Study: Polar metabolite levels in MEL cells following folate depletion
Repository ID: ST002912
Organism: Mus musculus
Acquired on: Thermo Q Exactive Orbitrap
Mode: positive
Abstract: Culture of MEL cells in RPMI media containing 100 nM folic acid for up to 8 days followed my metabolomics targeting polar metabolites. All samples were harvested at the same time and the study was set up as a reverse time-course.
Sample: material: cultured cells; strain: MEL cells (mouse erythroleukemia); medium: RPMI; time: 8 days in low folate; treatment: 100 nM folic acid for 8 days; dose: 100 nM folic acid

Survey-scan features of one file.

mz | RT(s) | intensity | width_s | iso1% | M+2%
232.118 | 186 | 1.3e5 | 19 | - | -
123.092 | 186 | 9.5e4 | 7 | - | -
450.227 | 186 | 9.1e4 | 16 | - | -
82.014 | 186 | 5.8e4 | 9 | - | -
268.175 | 188 | 5.7e5 | 15 | 12 | -
223.117 | 188 | 1.4e5 | 15 | - | -
252.109 | 188 | 9.3e4 | 13 | - | -
284.331 | 188 | 7.8e4 | 55 | - | -
184.133 | 188 | 6.6e4 | 25 | - | -
166.086 | 188 | 5.9e4 | 7 | - | -
722.509 | 188 | 5.3e4 | 6 | - | -
178.123 | 189 | 3.6e5 | 107 | - | -
245.099 | 189 | 7.9e4 | 12 | - | -
472.112 | 189 | 6.2e4 | 12 | - | -
358.201 | 189 | 1.4e5 | 190 | - | -
188.128 | 191 | 2.2e5 | 28 | - | -
281.295 | 191 | 1.1e5 | 35 | - | -
270.154 | 191 | 7.9e4 | 24 | - | -
140.082 | 191 | 6.9e4 | 41 | - | -
228.123 | 191 | 6.2e4 | 15 | - | -
354.285 | 191 | 5.9e4 | 6 | - | -
400.121 | 191 | 5.6e4 | 7 | - | -
319.128 | 191 | 2.1e5 | 17 | 18 | -
148.097 | 192 | 4.7e5 | 16 | - | -
233.186 | 192 | 4.0e5 | 25 | - | -
170.117 | 192 | 3.3e5 | 25 | - | -
246.170 | 192 | 1.1e5 | 28 | - | -
97.076 | 192 | 7.4e4 | 15 | - | -
336.310 | 192 | 6.6e4 | 6 | - | -
753.560 | 192 | 6.0e4 | 7 | - | -
399.027 | 192 | 6.3e4 | 15 | - | -
161.092 | 193 | 3.2e5 | 19 | - | -
239.175 | 193 | 2.3e5 | 23 | - | -
144.065 | 193 | 1.5e5 | 22 | - | -
250.093 | 193 | 8.1e4 | 6 | - | -
261.217 | 193 | 6.3e4 | 25 | - | -
340.268 | 193 | 6.3e4 | 28 | - | -
710.517 | 193 | 6.1e4 | 7 | - | -
206.048 | 195 | 6.4e4 | 19 | - | -
253.128 | 195 | 5.9e4 | 22 | - | -
163.098 | 196 | 1.8e5 | 18 | - | -
148.043 | 196 | 1.6e5 | 23 | - | -
263.139 | 196 | 6.0e4 | 32 | - | -
187.071 | 196 | 5.6e4 | 10 | - | -
141.051 | 198 | 2.1e5 | 15 | - | -
161.050 | 198 | 1.0e5 | 15 | - | -
159.061 | 198 | 6.4e4 | 9 | - | -
182.077 | 199 | 2.9e5 | 13 | - | -
432.387 | 199 | 1.5e5 | 214 | - | -
139.018 | 199 | 1.4e5 | 25 | - | -
179.061 | 199 | 8.7e4 | 10 | - | -
257.153 | 199 | 6.3e4 | 19 | - | -
298.186 | 199 | 6.3e4 | 19 | - | -
157.028 | 201 | 1.4e5 | 13 | - | -
198.055 | 201 | 9.6e4 | 12 | - | -
119.081 | 201 | 6.7e4 | 13 | - | -
200.088 | 201 | 5.8e4 | 9 | - | -
180.044 | 202 | 8.1e4 | 19 | - | -
550.629 | 204 | 6.8e4 | 22 | - | -
164.067 | 207 | 2.1e5 | 24 | - | -
210.079 | 207 | 1.3e5 | 22 | - | -
149.013 | 207 | 9.5e4 | 78 | - | -
203.139 | 207 | 7.8e4 | 29 | - | -
240.180 | 207 | 7.1e4 | 28 | - | -
180.102 | 207 | 6.1e4 | 22 | - | -
143.081 | 207 | 5.8e4 | 21 | - | -
142.620 | 208 | 6.4e5 | 6 | - | -
147.076 | 208 | 3.3e5 | 21 | - | -
128.953 | 208 | 2.8e5 | 152 | - | -
228.232 | 208 | 2.0e5 | 50 | - | -
173.128 | 208 | 7.5e4 | 35 | - | -
472.436 | 208 | 5.6e4 | 15 | - | -
284.233 | 210 | 1.2e5 | 34 | - | -
171.185 | 210 | 1.1e5 | 84 | - | -
250.051 | 210 | 8.2e4 | 26 | - | -
143.040 | 210 | 8.0e4 | 44 | - | -
300.091 | 210 | 7.4e4 | 13 | - | -
163.133 | 210 | 6.7e4 | 37 | - | -
233.149 | 210 | 6.7e4 | 37 | - | -
614.483 | 210 | 5.3e4 | 12 | - | -
124.087 | 213 | 6.3e5 | 13 | - | -
85.076 | 213 | 1.9e5 | 10 | - | -
709.515 | 213 | 1.7e5 | 253 | - | -
317.113 | 213 | 8.6e4 | 23 | - | -
272.087 | 213 | 5.8e4 | 12 | - | -
436.211 | 213 | 5.5e4 | 34 | - | -
431.384 | 214 | 4.9e5 | 275 | - | -
117.066 | 214 | 1.5e5 | 16 | - | -
255.137 | 214 | 9.4e4 | 22 | - | -
233.157 | 214 | 8.9e4 | 22 | - | -
775.602 | 214 | 7.5e4 | 28 | - | -
157.072 | 214 | 6.5e4 | 9 | - | -
287.233 | 214 | 6.2e4 | 18 | - | -
399.127 | 214 | 5.7e4 | 19 | - | -
812.670 | 214 | 5.5e4 | 18 | - | -
137.046 | 216 | 3.8e5 | 18 | - | -
229.154 | 216 | 3.6e5 | 40 | - | -
283.103 | 216 | 2.1e5 | 18 | - | -
113.035 | 216 | 1.3e5 | 16 | - | -
127.087 | 216 | 1.1e5 | 37 | - | -
394.134 | 216 | 8.6e4 | 29 | - | -
159.169 | 216 | 6.4e4 | 67 | - | -
799.668 | 216 | 6.0e4 | 18 | - | -
112.076 | 216 | 5.7e4 | 15 | - | -
145.097 | 217 | 3.6e5 | 16 | - | -
299.054 | 217 | 5.2e4 | 10 | - | -
377.145 | 218 | 5.8e5 | 20 | 16 | -
167.082 | 218 | 1.4e5 | 34 | - | -
273.046 | 218 | 1.4e5 | 13 | - | -
173.038 | 218 | 9.2e4 | 23 | - | -
248.237 | 218 | 8.2e4 | 31 | - | -
146.027 | 218 | 7.6e4 | 16 | - | -
254.160 | 218 | 7.1e4 | 31 | - | -
155.118 | 218 | 6.9e4 | 18 | - | -
328.161 | 218 | 6.6e4 | 13 | - | -
273.070 | 218 | 6.3e4 | 22 | - | -
238.180 | 218 | 6.2e4 | 9 | - | -
73.076 | 218 | 5.9e4 | 7 | - | -
483.408 | 218 | 5.2e4 | 7 | - | -
172.153 | 220 | 5.2e4 | 10 | - | -
171.078 | 221 | 1.2e5 | 15 | - | -
134.060 | 221 | 1.0e5 | 16 | - | -
140.054 | 221 | 9.7e4 | 22 | - | -
199.049 | 221 | 7.7e4 | 64 | - | -
725.530 | 221 | 5.6e4 | 7 | - | -
815.691 | 221 | 5.2e4 | 16 | - | -
72.081 | 223 | 3.2e5 | 190 | - | -
155.081 | 223 | 1.5e5 | 67 | - | -
312.130 | 223 | 1.0e5 | 16 | - | -
124.076 | 223 | 7.3e4 | 12 | - | -
773.586 | 223 | 6.7e4 | 9 | - | -
100.076 | 223 | 6.5e4 | 6 | - | -
211.169 | 223 | 6.3e4 | 47 | - | -
243.206 | 223 | 5.7e4 | 12 | - | -
114.074 | 223 | 5.4e4 | 9 | - | -
144.927 | 224 | 1.9e5 | 130 | - | -
360.311 | 226 | 5.8e4 | 20 | - | -
172.097 | 226 | 5.6e4 | 7 | - | -
150.055 | 227 | 5.0e5 | 16 | 9 | -
151.116 | 227 | 9.5e4 | 21 | - | -
78.956 | 227 | 7.1e4 | 59 | - | -
173.128 | 227 | 7.0e4 | 61 | - | -
155.107 | 227 | 6.9e4 | 129 | - | -
665.464 | 227 | 5.8e4 | 6 | - | -
241.093 | 229 | 2.0e5 | 16 | - | -
130.059 | 229 | 1.3e5 | 23 | - | -
344.181 | 229 | 6.0e4 | 23 | - | -
242.175 | 229 | 5.7e4 | 7 | - | -
343.113 | 229 | 5.6e4 | 16 | - | -
231.097 | 229 | 5.6e4 | 7 | - | -
769.554 | 229 | 5.3e4 | 23 | - | -
157.170 | 232 | 2.0e5 | 79 | - | -
274.139 | 232 | 1.4e5 | 35 | - | -
124.039 | 232 | 1.1e5 | 23 | - | -
209.102 | 232 | 9.0e4 | 37 | - | -
100.112 | 232 | 7.5e4 | 48 | - | -
785.651 | 232 | 6.6e4 | 19 | - | -
269.161 | 232 | 6.6e4 | 28 | - | -
155.118 | 232 | 5.5e4 | 15 | - | -
267.195 | 232 | 5.5e4 | 10 | - | -
238.093 | 233 | 5.4e5 | 18 | - | -
157.072 | 233 | 2.1e5 | 13 | - | -
217.064 | 233 | 1.1e5 | 31 | - | -
129.102 | 233 | 7.7e4 | 81 | - | -
238.180 | 233 | 7.5e4 | 50 | - | -
181.108 | 233 | 6.2e4 | 21 | - | -
119.086 | 233 | 6.1e4 | 35 | - | -
137.071 | 233 | 5.9e4 | 13 | - | -
117.139 | 233 | 5.6e4 | 15 | - | -
304.259 | 233 | 1.2e5 | 44 | - | -
204.050 | 237 | 8.0e4 | 12 | - | -
262.201 | 237 | 7.7e4 | 26 | - | -
184.133 | 237 | 6.1e4 | 35 | - | -
162.076 | 237 | 5.2e4 | 9 | - | -
163.133 | 239 | 7.7e4 | 53 | - | -
257.153 | 239 | 6.4e4 | 18 | - | -
160.181 | 240 | 5.4e4 | 25 | - | -
775.639 | 240 | 5.2e4 | 10 | - | -
216.196 | 242 | 5.3e4 | 26 | - | -
229.097 | 243 | 3.3e5 | 26 | - | -
319.197 | 243 | 1.9e5 | 40 | - | -
128.071 | 243 | 1.3e5 | 42 | - | -
180.102 | 243 | 7.2e4 | 64 | - | -
296.135 | 245 | 8.9e4 | 17 | - | -
251.077 | 248 | 2.1e5 | 16 | - | -
230.100 | 248 | 7.4e4 | 15 | - | -
156.066 | 248 | 5.6e4 | 16 | - | -
219.134 | 249 | 7.5e4 | 39 | - | -
425.931 | 249 | 6.5e4 | 3 | - | -
113.071 | 249 | 5.4e4 | 6 | - | -
157.097 | 251 | 7.1e4 | 25 | - | -
248.160 | 252 | 4.7e5 | 38 | 12 | -
203.103 | 252 | 4.2e5 | 37 | - | -
180.087 | 252 | 2.2e5 | 35 | - | -
112.051 | 252 | 1.3e5 | 26 | - | -
125.082 | 252 | 1.2e5 | 85 | - | -
249.062 | 252 | 1.2e5 | 16 | - | -
112.087 | 252 | 9.0e4 | 10 | - | -
140.082 | 252 | 8.7e4 | 12 | - | -
74.060 | 252 | 8.0e4 | 35 | - | -
294.121 | 252 | 7.9e4 | 10 | - | -
349.208 | 252 | 7.0e4 | 35 | - | -
156.102 | 252 | 6.9e4 | 18 | - | -
745.593 | 252 | 6.9e4 | 10 | - | -
101.071 | 252 | 5.8e4 | 42 | - | -
152.057 | 254 | 4.6e5 | 16 | - | -
143.040 | 254 | 5.5e4 | 15 | - | -
464.206 | 255 | 6.1e4 | 45 | - | -
82.014 | 255 | 5.2e4 | 9 | - | -
220.109 | 257 | 9.2e4 | 7 | - | -
220.129 | 257 | 6.2e4 | 6 | - | -
238.228 | 257 | 5.6e4 | 7 | - | -
114.055 | 257 | 5.5e4 | 6 | - | -
264.144 | 258 | 2.7e5 | 39 | 13 | -
333.129 | 258 | 2.7e5 | 18 | - | -
258.108 | 258 | 2.2e5 | 18 | 4 | -
140.057 | 258 | 1.2e5 | 13 | - | -
288.071 | 258 | 8.1e4 | 20 | - | -
148.982 | 258 | 7.5e4 | 23 | - | -
125.107 | 258 | 7.3e4 | 108 | - | -
155.118 | 258 | 6.0e4 | 19 | - | -
169.134 | 258 | 5.8e4 | 15 | - | -
187.126 | 258 | 5.4e4 | 6 | - | -
174.076 | 259 | 1.2e5 | 19 | - | -
180.065 | 261 | 3.1e5 | 26 | - | -
90.055 | 261 | 8.0e4 | 39 | - | -
550.629 | 261 | 7.8e4 | 38 | - | -
156.138 | 261 | 7.5e4 | 63 | - | -
227.103 | 261 | 7.4e4 | 74 | - | -
780.552 | 261 | 5.7e4 | 15 | - | -
256.227 | 262 | 6.5e4 | 31 | - | -
178.986 | 262 | 5.9e4 | 17 | - | -
246.170 | 262 | 5.1e4 | 12 | - | -
196.060 | 264 | 1.6e5 | 38 | - | -
220.129 | 264 | 1.1e5 | 7 | - | -
191.048 | 265 | 6.0e5 | 33 | - | -
130.050 | 265 | 3.8e5 | 19 | - | -
175.108 | 265 | 3.2e5 | 17 | - | -
112.039 | 265 | 8.8e4 | 19 | - | -
137.082 | 265 | 7.9e4 | 9 | - | -
147.076 | 265 | 6.7e4 | 16 | - | -
260.160 | 265 | 6.3e4 | 26 | - | -
264.082 | 265 | 5.8e4 | 15 | - | -
242.222 | 267 | 1.1e5 | 67 | - | -
614.483 | 267 | 7.2e4 | 57 | - | -
718.537 | 267 | 6.5e4 | 9 | - | -
242.100 | 268 | 7.3e5 | 42 | 11 | -
138.034 | 268 | 4.3e5 | 28 | - | -
369.149 | 268 | 3.1e5 | 37 | 14 | -
202.107 | 268 | 2.9e5 | 45 | - | -
265.175 | 268 | 2.4e5 | 39 | - | -
246.098 | 268 | 2.3e5 | 38 | - | -
246.114 | 268 | 1.6e5 | 39 | - | -
230.140 | 268 | 1.5e5 | 257 | - | -
324.091 | 268 | 1.1e5 | 32 | - | -
416.050 | 268 | 8.3e4 | 107 | - | -
681.482 | 268 | 8.0e4 | 7 | - | -
246.133 | 268 | 7.2e4 | 58 | - | -
228.123 | 268 | 6.7e4 | 41 | - | -
139.018 | 268 | 6.5e4 | 13 | - | -
340.348 | 268 | 6.5e4 | 9 | - | -
184.133 | 268 | 6.4e4 | 31 | - | -
359.988 | 268 | 6.2e4 | 4 | - | -
806.568 | 268 | 6.1e4 | 9 | - | -
425.931 | 268 | 6.1e4 | 4 | - | -
261.121 | 268 | 6.0e4 | 6 | - | -
756.551 | 268 | 5.9e4 | 13 | - | -
724.527 | 268 | 5.6e4 | 6 | - | -
203.183 | 268 | 5.6e4 | 7 | - | -
84.509 | 268 | 5.2e4 | 7 | - | -
290.153 | 268 | 5.5e5 | 38 | 16 | -
298.114 | 268 | 2.4e5 | 36 | 18 | -
217.082 | 270 | 1.2e5 | 16 | - | -
223.108 | 270 | 8.4e4 | 19 | - | -
129.102 | 270 | 7.9e4 | 12 | - | -
208.170 | 270 | 5.8e4 | 7 | - | -
174.040 | 270 | 5.5e4 | 15 | - | -
272.138 | 270 | 5.4e4 | 15 | - | -
148.097 | 270 | 5.1e4 | 7 | - | -
178.072 | 271 | 4.3e5 | 22 | - | -
227.085 | 271 | 1.4e5 | 36 | - | -
98.096 | 271 | 8.7e4 | 111 | - | -
356.279 | 271 | 7.5e4 | 175 | - | -
168.158 | 271 | 6.3e4 | 13 | - | -
360.180 | 271 | 5.3e4 | 4 | - | -
330.191 | 271 | 5.2e4 | 4 | - | -
218.139 | 273 | 1.9e5 | 23 | - | -
129.105 | 274 | 3.3e5 | 7 | - | -
112.076 | 274 | 6.4e4 | 51 | - | -
210.134 | 275 | 3.8e5 | 25 | - | -
146.118 | 275 | 1.5e5 | 28 | - | -
809.587 | 275 | 7.4e4 | 12 | - | -
236.164 | 275 | 6.8e4 | 39 | - | -
326.146 | 275 | 6.7e4 | 9 | - | -
339.345 | 277 | 3.9e5 | 200 | - | -
117.080 | 277 | 1.5e5 | 12 | - | -
115.087 | 277 | 1.1e5 | 12 | - | -
88.022 | 277 | 1.0e5 | 26 | - | -
100.112 | 277 | 8.7e4 | 26 | - | -
361.208 | 277 | 7.8e4 | 14 | - | -
193.002 | 277 | 7.3e4 | 22 | - | -
266.091 | 277 | 6.7e4 | 12 | - | -
222.149 | 277 | 5.4e4 | 9 | - | -
166.073 | 278 | 5.1e5 | 25 | - | -
118.082 | 278 | 3.0e5 | 14 | - | -
267.008 | 278 | 3.0e5 | 29 | - | -
336.195 | 278 | 2.4e5 | 16 | 19 | -
139.067 | 278 | 2.1e5 | 16 | - | -
234.982 | 278 | 1.7e5 | 27 | - | -
189.123 | 278 | 1.3e5 | 103 | - | -
772.584 | 278 | 7.9e4 | 30 | - | -
704.521 | 278 | 7.7e4 | 12 | - | -
454.419 | 278 | 7.4e4 | 13 | - | -
421.335 | 278 | 7.1e4 | 32 | - | -
768.588 | 278 | 6.8e4 | 13 | - | -
681.482 | 278 | 6.3e4 | 6 | - | -
306.300 | 278 | 5.9e4 | 20 | - | -
84.508 | 278 | 5.4e4 | 13 | - | -
330.191 | 278 | 5.1e4 | 4 | - | -
114.066 | 280 | 1.9e5 | 16 | - | -
116.079 | 280 | 1.3e5 | 17 | - | -
350.326 | 280 | 1.0e5 | 108 | - | -
221.115 | 280 | 9.7e4 | 36 | - | -
332.279 | 280 | 9.5e4 | 65 | - | -
768.550 | 280 | 8.7e4 | 39 | - | -
692.557 | 280 | 8.7e4 | 9 | - | -
269.211 | 280 | 8.3e4 | 157 | - | -
290.058 | 280 | 7.9e4 | 22 | - | -
82.014 | 280 | 7.5e4 | 19 | - | -
258.170 | 280 | 6.3e4 | 12 | - | -
283.165 | 280 | 5.3e4 | 4 | - | -
282.150 | 280 | 5.3e4 | 14 | - | -
222.122 | 281 | 2.2e5 | 42 | - | -
162.998 | 281 | 1.7e5 | 27 | - | -
647.458 | 281 | 1.5e5 | 227 | 66 | -
368.153 | 281 | 8.4e4 | 32 | - | -
228.123 | 281 | 6.3e4 | 19 | - | -
78.956 | 281 | 6.3e4 | 7 | - | -
199.049 | 281 | 5.8e4 | 12 | - | -
178.972 | 281 | 5.7e4 | 7 | - | -
331.197 | 281 | 5.5e4 | 6 | - | -
297.058 | 283 | 2.2e5 | 256 | - | -
117.089 | 283 | 2.0e5 | 16 | - | -
170.118 | 283 | 6.5e4 | 20 | - | -
342.160 | 283 | 6.4e4 | 10 | - | -
273.997 | 283 | 6.3e4 | 4 | - | -
260.185 | 283 | 6.1e4 | 6 | - | -
163.133 | 283 | 5.8e4 | 7 | - | -
220.104 | 283 | 5.3e4 | 9 | - | -
240.071 | 284 | 2.7e5 | 32 | - | -
361.173 | 284 | 1.8e5 | 19 | - | -
245.026 | 284 | 1.4e5 | 32 | - | -
247.092 | 284 | 1.3e5 | 49 | - | -
405.133 | 284 | 8.8e4 | 13 | - | -
256.154 | 284 | 5.5e4 | 6 | - | -
576.410 | 286 | 1.2e5 | 177 | - | -
311.149 | 286 | 1.2e5 | 209 | - | -
328.173 | 286 | 1.2e5 | 16 | - | -
228.142 | 286 | 9.5e4 | 10 | - | -
355.216 | 286 | 8.3e4 | 12 | - | -
275.233 | 286 | 6.7e4 | 7 | - | -
268.103 | 286 | 6.7e4 | 23 | - | -
416.373 | 286 | 5.5e4 | 4 | - | -
428.275 | 287 | 2.4e5 | 270 | - | -
193.083 | 287 | 2.3e5 | 19 | - | -
357.249 | 287 | 1.7e5 | 18 | - | -
291.172 | 287 | 1.5e5 | 29 | - | -
226.082 | 287 | 1.3e5 | 14 | - | -
184.097 | 287 | 1.3e5 | 46 | - | -
391.218 | 287 | 1.1e5 | 18 | - | -
207.124 | 287 | 1.0e5 | 141 | - | -
282.982 | 287 | 1.0e5 | 25 | - | -
247.166 | 287 | 1.0e5 | 114 | - | -
570.457 | 287 | 9.8e4 | 17 | - | -
703.574 | 287 | 9.3e4 | 16 | - | -
355.116 | 287 | 8.2e4 | 137 | - | -
311.037 | 287 | 6.9e4 | 16 | - | -
812.614 | 287 | 6.8e4 | 6 | - | -
316.150 | 287 | 6.7e4 | 10 | - | -
411.178 | 287 | 6.7e4 | 17 | - | -
171.186 | 287 | 5.8e4 | 7 | - | -
464.206 | 287 | 5.4e4 | 4 | - | -
371.326 | 287 | 5.3e4 | 4 | - | -
128.101 | 288 | 5.9e5 | 9 | - | -
166.078 | 288 | 2.9e5 | 7 | - | -
313.143 | 288 | 2.0e5 | 140 | - | -
220.107 | 288 | 1.6e5 | 25 | - | -
267.077 | 288 | 1.4e5 | 3 | - | -
202.035 | 288 | 1.4e5 | 85 | - | -
240.142 | 288 | 1.0e5 | 207 | - | -
148.025 | 288 | 8.5e4 | 108 | - | -
112.076 | 288 | 7.2e4 | 10 | - | -
272.138 | 288 | 6.3e4 | 6 | - | -
295.226 | 288 | 5.8e4 | 4 | - | -
111.055 | 288 | 5.6e4 | 14 | - | -
259.238 | 290 | 1.5e5 | 162 | - | -
258.074 | 290 | 1.2e5 | 20 | - | -
190.086 | 290 | 9.6e4 | 13 | - | -
184.133 | 290 | 9.4e4 | 9 | - | -
302.232 | 290 | 8.5e4 | 12 | - | -
